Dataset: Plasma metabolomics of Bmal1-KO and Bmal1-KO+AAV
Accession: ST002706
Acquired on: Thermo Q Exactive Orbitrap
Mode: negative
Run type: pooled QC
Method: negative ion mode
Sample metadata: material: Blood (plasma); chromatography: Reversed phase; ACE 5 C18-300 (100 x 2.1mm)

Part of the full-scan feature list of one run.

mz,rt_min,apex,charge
287.150,10.61,2.3e4,1
228.132,10.62,2.2e4,-
269.138,10.64,2.3e4,-
221.082,10.64,2.0e4,-
201.149,10.64,1.6e5,1
301.072,10.65,4.6e4,1
209.085,10.65,3.3e4,-
154.996,10.65,3.0e4,-
239.090,10.65,8.6e4,1
329.233,10.65,8.3e4,1
146.983,10.66,2.1e4,-
185.006,10.66,2.1e4,-
253.106,10.67,2.7e4,-
185.118,10.67,1.2e5,1
189.113,10.67,6.8e4,1
310.163,10.68,8.1e4,1
253.144,10.68,3.0e4,-
247.118,10.68,2.3e4,-
197.154,10.69,2.2e4,-
181.087,10.69,1.4e5,1
241.144,10.69,1.1e5,1
227.129,10.70,1.5e5,-
241.106,10.70,1.1e5,1
168.030,10.70,1.0e5,-
203.129,10.70,5.6e4,1
83.036,10.70,3.5e4,-
273.170,10.71,3.1e4,1
374.906,10.71,2.6e4,-
179.071,10.71,2.3e4,-
213.076,10.71,2.1e4,-
179.107,10.71,1.8e4,-
285.171,10.71,2.9e4,-
198.040,10.72,2.1e4,-
449.275,10.73,3.0e4,1
207.065,10.73,2.1e4,-
588.897,10.74,4.1e4,-
362.940,10.75,3.0e4,-
339.181,10.75,7.1e4,1
385.186,10.75,5.6e4,1
116.035,10.75,2.2e4,-
378.918,10.77,5.8e4,-
259.191,10.77,2.3e4,-
247.118,10.78,3.4e4,-
335.075,10.78,2.0e4,-
223.097,10.78,3.3e4,-
169.087,10.79,1.2e5,1
199.097,10.79,6.6e4,1
125.097,10.80,2.7e4,-
271.155,10.80,9.0e4,1
92.006,10.82,6.4e4,-
173.082,10.83,8.8e4,1
119.947,10.83,2.7e4,-
285.170,10.84,2.8e4,-
510.881,10.84,1.9e4,-
146.966,10.85,5.2e4,-
197.963,10.85,5.7e4,-
520.910,10.86,5.7e4,-
582.880,10.86,2.9e4,-
176.960,10.87,2.2e4,-
394.891,10.87,1.8e4,-
238.931,10.87,4.9e4,-
306.919,10.88,4.8e4,-
229.050,10.88,2.3e4,-
225.149,10.89,7.2e4,-
135.971,10.90,1.9e4,-
442.893,10.90,2.5e4,-
384.935,10.91,1.0e5,-
223.097,10.92,8.5e4,1
452.923,10.92,8.4e4,-
211.097,10.92,6.0e4,1
165.055,10.93,4.9e4,-
167.108,10.93,2.0e4,-
514.893,10.93,3.9e4,-
169.123,10.94,1.1e5,1
213.113,10.94,9.7e4,1
281.100,10.94,2.8e4,-
177.040,10.94,2.2e4,-
129.976,10.94,1.5e5,-
171.028,10.94,2.6e4,-
656.885,10.95,2.0e4,-
142.996,10.96,4.7e4,-
446.905,10.97,3.8e4,-
104.954,10.97,6.3e4,-
226.966,10.98,8.4e4,-
215.165,11.00,2.0e4,-
174.002,11.00,4.1e4,-
156.270,11.01,8.3e4,-
230.504,11.01,3.0e4,-
197.118,11.01,2.8e4,-
424.073,11.01,2.7e4,-
156.267,11.02,8.5e4,-
570.076,11.02,5.7e4,-
356.085,11.02,4.6e4,-
147.030,11.02,3.4e4,-
328.137,11.02,3.3e4,-
564.059,11.02,2.9e4,-
638.063,11.02,2.7e4,-
392.192,11.02,2.1e4,-
344.119,11.02,9.0e4,-
502.089,11.02,8.5e4,1
340.137,11.02,2.4e4,-
428.084,11.03,7.9e4,1
285.171,11.03,5.4e4,-
412.107,11.03,4.4e4,-
687.230,11.03,3.9e4,-
376.069,11.03,3.4e4,-
499.242,11.03,3.4e4,-
159.073,11.03,3.3e4,-
243.123,11.03,3.0e4,-
276.145,11.03,1.2e5,1
342.153,11.03,1.2e5,1
314.183,11.03,1.2e5,1
619.243,11.03,9.1e4,1
92.006,11.03,8.6e4,-
989.525,11.03,4.4e4,1
755.218,11.03,2.8e4,-
480.093,11.03,2.6e4,-
84.081,11.03,1.6e5,-
736.397,11.03,1.4e5,1
290.095,11.03,1.4e5,1
314.100,11.03,1.4e5,-
98.995,11.03,6.5e4,-
266.116,11.03,5.8e4,-
804.385,11.03,5.6e4,1
545.238,11.03,4.1e4,-
382.088,11.03,3.6e4,-
394.178,11.04,3.9e4,-
496.071,11.04,3.4e4,-
345.122,11.04,3.0e4,-
159.030,11.04,2.2e4,-
316.120,11.04,6.0e4,-
289.102,11.04,5.5e4,-
273.170,11.04,3.0e4,-
418.280,11.04,2.7e4,-
440.262,11.05,7.5e4,1
156.269,11.05,5.8e4,-
257.175,11.05,2.5e4,-
358.082,11.05,1.9e4,-
183.102,11.05,3.9e4,-
185.118,11.06,1.1e5,-
150.983,11.06,1.9e4,-
179.056,11.06,3.0e4,-
272.111,11.06,2.9e4,-
253.106,11.06,2.2e4,-
227.129,11.07,6.7e4,1
323.108,11.07,2.8e4,-
239.091,11.07,1.9e4,-
226.027,11.08,1.9e4,-
297.047,11.08,4.8e4,-
397.220,11.09,8.0e4,1
209.037,11.09,3.5e4,1
301.165,11.10,2.2e4,-
245.139,11.10,2.1e4,-
207.102,11.11,1.5e5,1
271.116,11.11,3.0e4,-
319.114,11.12,3.8e4,-
197.963,11.12,6.2e4,-
165.019,11.12,2.2e4,-
269.140,11.13,2.2e4,-
181.976,11.13,1.9e4,-
251.092,11.14,4.3e4,-
209.082,11.14,2.1e4,-
524.277,11.16,4.5e4,-
271.155,11.16,1.9e4,-
384.935,11.17,1.1e5,-
287.186,11.18,2.8e4,-
256.191,11.19,2.3e4,-
176.960,11.19,2.2e4,-
287.222,11.19,2.0e4,-
397.220,11.21,9.6e4,1
241.106,11.21,5.3e4,-
449.275,11.21,2.5e4,-
146.983,11.21,2.3e4,-
299.186,11.21,2.5e4,-
152.035,11.21,2.0e4,-
241.144,11.21,1.2e5,1
201.149,11.22,8.0e4,1
283.153,11.22,4.3e4,1
166.924,11.22,1.9e4,-
92.007,11.23,7.3e4,-
127.113,11.24,1.9e4,-
193.086,11.25,1.9e4,-
315.046,11.26,1.0e5,1
237.030,11.26,2.8e4,-
181.087,11.27,1.1e5,1
381.132,11.27,1.1e5,1
291.085,11.27,3.9e4,1
446.905,11.27,3.8e4,-
195.066,11.28,2.1e4,-
301.165,11.28,2.4e4,-
257.139,11.30,7.7e4,1
520.910,11.30,5.9e4,-
362.941,11.30,3.0e4,-
285.170,11.31,6.8e4,1
310.931,11.31,6.2e4,-
299.186,11.31,2.9e4,-
240.059,11.31,5.5e4,-
223.028,11.31,3.9e4,-
241.056,11.31,3.2e4,-
139.999,11.32,2.9e4,-
